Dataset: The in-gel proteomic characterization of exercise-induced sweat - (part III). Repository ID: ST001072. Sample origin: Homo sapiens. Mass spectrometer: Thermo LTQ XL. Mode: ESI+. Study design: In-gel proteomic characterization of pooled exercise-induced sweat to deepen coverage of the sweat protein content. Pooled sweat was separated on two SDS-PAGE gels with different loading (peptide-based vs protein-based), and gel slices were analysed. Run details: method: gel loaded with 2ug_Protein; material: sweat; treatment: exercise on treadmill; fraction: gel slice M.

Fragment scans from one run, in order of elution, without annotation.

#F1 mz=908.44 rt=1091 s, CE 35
389.32 129
476.41 168
623.40 500
630.42 258
648.47 130
727.50 186
736.39 171
744.40 114
745.43 193
762.45 207
780.51 999
809.55 141
864.62 157
872.61 157
873.54 139
889.65 166
890.54 686
891.54 670

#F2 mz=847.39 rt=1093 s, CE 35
455.20 147
526.38 77
544.42 145
604.44 81
701.46 79
718.62 91
749.22 90
785.36 70
786.37 78
799.60 79
803.07 79
803.69 175
811.61 129
812.64 60
817.46 84
828.58 194
829.53 999
830.52 305

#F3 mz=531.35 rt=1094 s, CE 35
200.07 112
218.24 206
272.13 231
296.13 289
314.12 169
320.09 132
331.21 250
339.41 88
357.24 240
367.18 100
385.27 253
418.32 140
443.18 103
495.44 158
512.64 458
513.49 999
514.29 214
521.80 139

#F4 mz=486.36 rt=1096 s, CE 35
147.08 111
197.17 61
199.07 172
225.22 19
227.08 507
242.12 240
243.17 33
260.21 999
275.93 15
295.07 114
339.70 23
340.31 58
373.31 101
441.94 13
467.37 19
468.23 75
469.08 55
470.86 23

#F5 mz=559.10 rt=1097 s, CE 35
226.00 380
291.03 999
325.17 493
333.22 388
412.26 228
444.26 265
445.21 264
461.24 170
465.12 183
479.27 115
499.39 891
522.15 132
523.30 401
524.34 165
540.40 829
541.33 870
542.28 213
549.53 133

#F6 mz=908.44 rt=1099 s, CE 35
389.27 133
476.34 196
623.39 375
630.41 232
639.46 166
727.42 171
736.49 121
744.45 132
745.41 193
762.43 193
780.61 999
809.46 125
864.78 137
872.53 135
873.52 165
889.62 160
890.52 739
891.54 638

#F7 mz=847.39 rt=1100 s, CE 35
327.20 66
455.13 118
526.31 68
544.48 164
604.54 65
701.61 71
718.58 74
749.23 95
785.61 65
786.44 84
787.50 54
799.50 87
803.44 243
811.50 103
812.50 73
817.59 54
829.48 999
830.50 281

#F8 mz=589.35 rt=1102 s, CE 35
200.99 173
240.19 115
243.12 215
258.11 364
269.19 120
276.17 226
314.12 203
389.31 493
443.23 237
457.28 95
474.94 287
553.36 99
570.34 167
571.26 999
572.25 956
573.25 152
579.55 120
580.49 147

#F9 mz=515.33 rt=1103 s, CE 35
158.04 105
175.18 574
224.98 173
242.08 501
256.56 105
257.20 614
271.27 108
274.20 207
341.21 234
367.30 111
368.30 120
382.23 82
385.28 124
463.39 72
480.37 534
481.41 664
497.48 443
498.41 999

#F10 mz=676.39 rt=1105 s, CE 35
240.13 206
258.12 662
269.99 585
276.21 570
288.01 387
354.15 179
373.22 215
389.27 684
399.22 262
401.20 372
484.32 204
485.29 170
494.28 279
502.34 731
512.24 536
530.39 468
628.51 212
658.45 999

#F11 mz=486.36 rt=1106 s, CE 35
147.07 102
197.14 78
199.14 151
227.02 538
242.19 236
243.22 37
260.15 999
276.14 34
295.18 119
340.24 90
372.24 27
373.31 123
442.25 26
468.18 121
469.12 138
471.07 25
476.61 25
477.52 45

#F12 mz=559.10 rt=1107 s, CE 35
226.02 313
291.19 398
308.17 141
325.18 405
333.29 353
412.24 240
430.29 152
444.27 168
445.06 272
464.98 175
499.32 856
523.45 269
539.77 191
540.42 717
541.32 999
542.32 321
549.79 341
550.69 197

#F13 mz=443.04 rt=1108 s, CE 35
155.97 54
177.98 41
199.99 391
231.99 83
265.14 354
266.07 999
307.08 127
323.07 232
336.01 130
345.13 65
406.22 559
407.16 142
408.10 50
424.30 277
425.22 489
426.17 521
433.62 46
434.32 49

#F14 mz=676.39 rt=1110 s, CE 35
240.13 208
243.14 218
258.15 789
270.24 553
276.27 631
288.18 441
373.23 226
389.26 846
399.05 393
401.14 469
484.30 254
485.20 239
494.32 342
502.39 945
512.33 630
530.43 495
628.45 261
658.50 999

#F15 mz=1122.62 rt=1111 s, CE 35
450.24 122
547.36 98
646.42 256
647.41 168
664.49 487
673.53 236
730.47 118
733.41 204
751.59 196
843.50 311
844.59 151
861.50 620
862.56 182
879.56 999
909.59 154
1087.71 133
1104.68 438
1105.71 791

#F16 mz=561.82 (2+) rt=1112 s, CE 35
244.22 68
293.05 215
333.20 72
334.17 51
351.27 137
433.25 76
450.27 125
455.44 662
459.37 80
512.39 92
544.54 647
553.38 999
664.46 50
673.49 490
674.53 79
772.54 236
879.61 74
909.58 88

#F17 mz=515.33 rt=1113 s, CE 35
158.12 89
175.09 462
214.15 69
225.10 142
242.10 440
257.17 626
271.20 93
274.21 175
324.23 58
341.16 213
367.22 114
368.21 109
382.24 70
385.30 118
480.39 422
481.44 598
497.42 295
498.42 999

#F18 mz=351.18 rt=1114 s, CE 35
110.04 97
138.01 22
156.03 30
252.15 194
280.16 36
290.21 59
305.04 17
307.23 52
316.17 68
323.34 11
333.20 999
334.18 246
341.67 17
342.46 14

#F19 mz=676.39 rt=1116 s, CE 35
240.11 262
258.18 836
270.23 628
276.16 687
288.07 445
373.24 252
389.39 829
399.11 367
401.21 476
484.34 274
485.34 227
494.32 359
502.33 994
512.34 626
530.26 599
628.45 259
657.90 254
658.51 999

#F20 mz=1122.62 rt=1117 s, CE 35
450.41 97
646.48 242
647.49 165
664.45 486
673.53 230
730.42 102
733.47 190
751.52 211
768.53 86
843.55 337
844.59 126
861.58 611
862.59 184
879.52 999
909.56 130
1087.78 102
1105.00 515
1105.83 612

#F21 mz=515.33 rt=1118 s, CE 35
158.05 96
175.18 519
214.17 71
225.07 171
242.04 492
257.12 757
271.19 107
274.18 188
341.16 214
367.26 134
368.22 108
382.29 71
385.43 104
463.39 66
480.44 491
481.41 651
497.48 420
498.38 999

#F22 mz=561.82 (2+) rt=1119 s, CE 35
244.22 69
293.06 362
333.20 69
334.17 62
351.22 137
433.32 62
450.18 125
455.47 601
459.30 79
512.45 110
543.64 117
544.58 719
553.37 999
673.46 495
674.57 70
772.59 248
879.62 69
909.64 92

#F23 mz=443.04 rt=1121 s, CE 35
156.03 60
178.04 28
200.00 364
232.08 96
234.08 32
264.96 298
265.97 999
307.05 76
323.11 186
336.15 111
399.15 27
406.34 94
407.35 41
424.36 129
425.27 305
426.16 383
433.69 26
434.35 32

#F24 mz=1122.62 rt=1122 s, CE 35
450.29 115
646.45 258
647.45 161
664.45 494
673.47 261
730.44 101
733.46 204
751.54 225
768.44 87
843.52 317
844.56 131
861.51 586
862.53 194
879.57 999
909.78 140
1087.72 144
1104.95 457
1105.77 732

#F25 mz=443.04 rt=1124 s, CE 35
155.99 59
178.06 38
199.98 338
232.05 94
234.13 37
264.97 289
266.01 999
306.96 66
323.06 181
336.07 119
345.02 28
384.09 29
406.27 94
407.28 39
408.13 33
424.17 72
425.07 270
426.09 406

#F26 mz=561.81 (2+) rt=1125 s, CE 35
244.23 98
293.10 692
333.22 104
351.21 210
446.55 95
450.31 179
455.40 909
459.42 105
512.56 202
542.93 121
543.87 229
544.61 999
553.01 647
553.62 914
673.48 762
772.57 367
879.57 111
909.59 128

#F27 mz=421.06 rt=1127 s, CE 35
178.14 24
210.01 999
279.03 19
307.04 169
322.01 10
323.04 61
376.31 14
386.08 15
402.52 47
403.34 156
404.08 319
411.73 28

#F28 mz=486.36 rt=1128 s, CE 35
147.03 71
197.22 63
199.17 155
227.14 472
234.01 63
242.08 206
260.20 999
276.09 112
278.04 88
295.21 98
373.36 121
378.16 201
379.21 69
467.27 71
468.14 351
469.08 504
470.44 80
477.11 104

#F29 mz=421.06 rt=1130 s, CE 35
124.09 12
133.03 13
178.16 23
209.99 999
278.96 22
307.09 123
322.19 14
323.11 39
376.31 12
386.11 15
402.57 55
403.32 140
404.11 330
411.50 12
412.13 11

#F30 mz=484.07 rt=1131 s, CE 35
184.08 157
200.10 267
232.04 316
234.02 175
258.01 199
273.04 274
307.08 261
323.03 819
334.13 203
375.11 155
377.09 573
393.07 833
411.30 160
424.95 320
465.36 302
466.33 727
467.18 999
474.55 155

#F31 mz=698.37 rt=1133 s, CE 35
395.32 21
423.38 26
441.43 26
524.51 13
540.42 24
552.49 93
570.40 999
571.02 10
600.07 36
650.41 14
663.44 11
668.49 23
679.67 35
680.50 87
681.44 17

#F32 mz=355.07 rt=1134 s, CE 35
129.12 18
130.12 14
147.05 16
178.13 22
208.09 82
209.12 31
226.17 17
266.17 60
267.04 999
269.12 17
284.83 218
310.23 25
327.20 14
336.37 77
337.23 161
338.18 68
339.20 40
345.62 14

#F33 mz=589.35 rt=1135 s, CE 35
243.16 144
258.12 235
276.19 212
389.42 304
443.32 168
475.05 214
545.17 115
553.22 105
555.27 136
566.25 120
566.99 111
570.48 312
571.38 986
572.32 999
573.34 231
579.23 113
579.86 262
580.48 177

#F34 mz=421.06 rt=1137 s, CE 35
124.05 11
178.11 23
210.00 999
307.08 83
322.87 33
386.11 18
402.36 30
403.28 147
404.17 315
412.47 10

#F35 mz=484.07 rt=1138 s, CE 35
199.95 186
232.01 236
234.07 122
258.15 153
273.03 211
302.11 124
307.05 205
323.06 614
334.09 202
368.01 131
375.09 145
377.12 442
393.06 673
425.04 257
465.16 216
466.13 648
467.16 999
474.75 154

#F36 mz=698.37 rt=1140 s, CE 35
395.35 24
423.29 28
441.28 19
524.54 16
540.34 20
552.31 86
570.34 999
600.13 41
650.41 10
662.30 12
668.40 34
679.53 27
680.44 92
681.48 13

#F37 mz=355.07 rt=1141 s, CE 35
130.12 15
147.00 16
178.01 33
208.08 66
209.05 22
226.10 18
265.84 41
266.99 999
269.03 24
284.87 178
295.00 21
310.20 15
327.08 13
336.35 52
337.16 163
338.16 75
339.06 43
346.41 13

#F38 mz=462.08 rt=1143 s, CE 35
178.09 60
352.15 69
354.08 182
355.07 64
388.10 74
389.17 59
416.25 66
418.10 104
425.24 70
426.11 92
427.11 125
428.10 116
440.66 60
443.32 486
444.27 999
445.19 709
452.67 117
453.49 75

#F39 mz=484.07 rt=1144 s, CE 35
184.13 189
199.97 292
231.95 262
234.01 177
258.12 212
273.07 270
276.10 143
307.09 259
323.05 755
334.06 244
368.06 154
375.08 169
377.00 587
393.07 732
425.13 319
465.33 178
466.28 709
467.19 999

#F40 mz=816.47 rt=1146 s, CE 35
442.14 89
513.34 108
514.34 188
527.42 183
547.28 63
570.37 65
587.31 96
604.43 62
642.57 74
754.58 71
756.64 112
780.58 67
781.59 207
782.60 170
796.14 119
797.47 169
798.46 884
799.56 999

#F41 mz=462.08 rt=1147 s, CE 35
178.12 86
347.40 83
352.04 65
353.23 59
354.07 158
388.20 60
389.13 56
402.84 56
426.33 121
427.17 68
428.03 154
434.36 71
440.88 69
443.41 609
444.35 999
445.21 544
452.57 98
453.57 160

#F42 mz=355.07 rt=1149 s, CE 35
147.05 22
177.98 30
208.07 59
209.08 19
226.12 33
266.98 999
269.04 22
270.15 17
284.88 168
297.02 35
298.05 26
309.10 68
326.05 29
327.11 27
336.16 94
337.14 230
338.15 70
339.11 40

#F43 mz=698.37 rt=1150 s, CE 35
395.36 17
423.31 22
441.42 19
524.40 17
540.41 27
552.43 96
570.40 999
600.12 29
650.40 15
668.45 24
679.58 34
680.45 105
681.32 17

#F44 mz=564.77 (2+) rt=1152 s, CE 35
246.16 149
258.08 59
297.10 98
354.11 102
373.19 53
443.39 117
466.26 51
483.16 247
513.42 999
546.93 189
547.53 70
598.18 211
616.30 130
628.45 885
757.49 128
814.54 262
865.36 113
885.57 134

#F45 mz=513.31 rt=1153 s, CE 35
155.08 95
175.11 306
186.12 44
255.13 79
268.11 346
311.22 373
326.20 83
338.43 79
339.22 406
356.28 141
381.31 53
416.37 56
451.32 61
453.34 329
478.45 97
479.37 213
495.33 561
496.33 999

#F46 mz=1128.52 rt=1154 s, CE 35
495.43 18
496.41 22
513.37 999
628.53 18
885.58 10
999.67 56
1093.72 10
1110.62 781
1111.76 32

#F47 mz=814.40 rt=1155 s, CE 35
495.53 16
496.45 19
513.38 999
628.40 31
796.45 15
797.47 16

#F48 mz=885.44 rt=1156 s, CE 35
495.45 15
496.40 24
513.40 999
628.48 23
867.01 13
867.69 24
868.60 14

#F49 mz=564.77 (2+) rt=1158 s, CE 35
246.13 172
297.08 101
354.09 137
443.32 121
466.38 75
467.21 59
483.16 248
513.42 999
547.10 292
556.06 54
581.25 66
598.21 212
616.31 117
628.40 856
757.49 117
814.53 271
865.35 123
885.55 132

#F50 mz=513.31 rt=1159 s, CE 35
155.06 74
175.10 314
255.22 86
268.12 342
311.23 355
326.24 70
338.52 102
339.24 367
356.27 121
381.34 55
416.31 61
451.35 69
453.36 308
478.49 105
479.44 203
495.38 696
496.40 999
504.02 124

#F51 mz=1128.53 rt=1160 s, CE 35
495.37 13
496.43 25
513.39 999
628.55 19
999.62 51
1110.65 726
1111.65 27

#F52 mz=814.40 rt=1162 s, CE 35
495.44 14
496.43 23
513.37 999
628.44 35
796.40 20
797.47 18

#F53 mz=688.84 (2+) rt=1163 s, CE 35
315.22 21
444.30 20
648.38 51
657.01 999
670.45 25
671.38 26
673.55 21
679.97 35
680.67 21
704.43 20
817.51 39
852.57 34
916.55 65
980.67 31
1044.61 37
1109.67 44
1173.62 49
1230.78 24

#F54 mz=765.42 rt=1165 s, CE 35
242.11 225
341.19 359
390.19 77
391.28 116
408.25 350
425.31 77
476.26 75
489.28 72
507.46 335
524.34 153
717.55 79
729.50 98
730.51 319
731.49 281
735.54 133
746.94 124
747.55 999
748.55 605

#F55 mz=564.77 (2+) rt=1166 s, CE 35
246.09 181
297.17 95
354.15 120
443.41 117
466.31 70
467.16 104
483.21 250
513.46 999
546.30 64
547.05 307
581.41 49
598.23 198
616.23 117
628.39 878
757.53 130
814.56 303
865.34 135
885.54 147

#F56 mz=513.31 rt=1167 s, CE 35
155.04 81
175.05 311
255.14 84
268.14 335
311.22 350
326.31 73
338.31 78
339.21 400
356.20 129
416.38 69
451.38 63
453.32 304
478.33 106
479.32 210
495.36 695
496.40 999
503.86 135
504.55 77

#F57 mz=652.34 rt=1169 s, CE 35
373.21 19
390.20 13
391.38 17
408.18 54
460.26 12
477.33 10
478.27 21
556.24 14
574.39 56
616.53 53
617.46 57
618.45 21
634.46 999
635.45 670

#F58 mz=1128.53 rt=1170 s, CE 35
495.40 16
496.47 24
513.38 999
628.46 23
885.53 13
999.60 47
1092.62 14
1093.63 16
1110.65 817
1111.72 37

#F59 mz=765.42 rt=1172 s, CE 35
242.12 200
341.15 350
390.27 76
391.29 118
408.23 336
425.25 98
476.35 93
489.22 77
504.35 77
507.43 305
524.40 141
729.70 132
730.58 288
731.60 267
735.45 136
746.81 92
747.53 999
748.49 603

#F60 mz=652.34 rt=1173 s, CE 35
373.16 26
390.33 12
391.37 24
408.36 42
425.19 11
460.23 10
478.37 18
556.42 11
574.40 72
600.36 10
616.51 49
617.48 72
618.48 24
634.44 999
635.47 635

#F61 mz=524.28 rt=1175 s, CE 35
158.13 78
175.09 223
227.15 62
235.31 118
245.04 372
262.08 116
263.09 77
350.20 84
408.33 149
471.30 64
488.36 73
489.31 217
490.38 157
494.37 85
505.25 113
506.29 999
507.26 797
515.66 59

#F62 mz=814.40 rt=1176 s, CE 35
453.33 10
495.48 14
496.52 22
513.46 999
628.40 37
716.36 10
793.99 14
795.56 15
796.44 24
797.45 23
798.44 17

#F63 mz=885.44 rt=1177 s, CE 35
311.33 14
495.47 15
496.47 26
503.19 11
513.37 999
628.44 26
671.42 18
675.10 91
765.56 88
786.88 22
787.54 80
789.59 12
864.83 17
866.33 28
867.09 21
867.70 36
868.57 24
869.66 18

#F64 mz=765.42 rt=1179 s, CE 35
242.11 203
341.17 310
390.23 66
391.27 112
408.35 288
425.43 72
476.40 84
504.16 91
507.44 279
524.34 125
717.49 70
729.69 129
730.56 261
731.54 277
735.45 135
746.80 113
747.52 999
748.48 576

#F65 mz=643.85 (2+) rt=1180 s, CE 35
299.17 53
327.20 71
472.32 206
476.38 92
529.73 67
604.50 175
622.30 49
626.24 91
635.19 564
717.51 199
846.55 64
943.62 999
944.72 222
1057.65 444
1058.69 121
1140.74 95
1158.79 562
1159.79 190

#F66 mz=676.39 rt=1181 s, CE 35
240.10 175
258.21 531
270.21 411
276.27 438
287.97 325
373.20 148
389.29 659
399.13 232
401.19 300
417.13 145
484.30 166
485.25 191
494.29 240
502.50 613
512.31 468
530.30 412
628.45 155
658.50 999

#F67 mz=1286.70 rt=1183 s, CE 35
717.51 322
943.64 221
1040.59 148
1057.69 88
1094.70 99
1112.64 140
1130.83 133
1208.75 69
1224.82 108
1225.97 66
1226.80 157
1242.81 621
1250.74 85
1251.88 123
1252.89 150
1256.90 68
1268.79 999
1269.80 609

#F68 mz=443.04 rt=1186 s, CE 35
156.08 59
178.13 33
200.07 368
231.99 96
234.10 36
265.01 262
266.01 999
267.09 14
292.17 14
323.10 154
334.08 23
336.07 132
384.11 20
407.09 15
408.17 16
424.25 50
425.16 137
426.07 429

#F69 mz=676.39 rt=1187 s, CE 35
240.17 211
243.13 179
258.13 616
270.08 585
276.15 556
288.02 420
373.17 189
389.28 716
399.26 233
401.28 335
484.47 173
494.27 309
502.36 743
512.26 585
530.33 407
628.50 171
657.78 330
658.53 999

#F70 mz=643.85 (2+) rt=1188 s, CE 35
327.33 67
472.44 248
476.41 113
536.45 186
604.49 225
621.97 74
625.88 126
626.81 94
635.21 549
717.54 243
846.71 70
943.67 999
944.71 166
1057.71 550
1058.87 67
1140.75 96
1158.76 627
1159.76 149

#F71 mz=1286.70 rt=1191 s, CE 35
717.54 319
845.70 84
943.72 150
1040.75 113
1094.66 82
1112.84 85
1114.68 150
1130.79 77
1140.79 91
1158.77 999
1224.80 95
1226.89 132
1242.84 580
1251.82 100
1252.81 101
1268.22 91
1268.88 726
1269.78 494

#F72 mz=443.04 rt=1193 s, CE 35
155.97 57
178.16 35
200.02 350
232.10 107
234.06 37
264.98 288
266.02 999
291.97 15
308.13 14
323.06 149
334.00 30
336.06 122
352.13 13
384.19 20
408.15 13
424.21 31
425.37 153
426.16 398

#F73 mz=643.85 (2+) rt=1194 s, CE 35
472.50 113
476.47 53
527.39 64
536.53 999
604.45 141
626.22 83
635.16 310
717.59 76
732.57 107
845.72 99
943.64 444
944.77 77
1057.68 195
1058.72 49
1071.73 161
1140.78 60
1158.74 253
1159.79 76

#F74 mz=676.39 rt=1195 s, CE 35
240.09 196
243.20 159
258.15 583
270.23 428
276.21 499
288.26 266
373.32 189
389.29 644
399.18 258
401.15 342
484.29 167
485.26 172
494.21 254
502.47 733
512.29 519
530.38 448
628.53 164
658.49 999
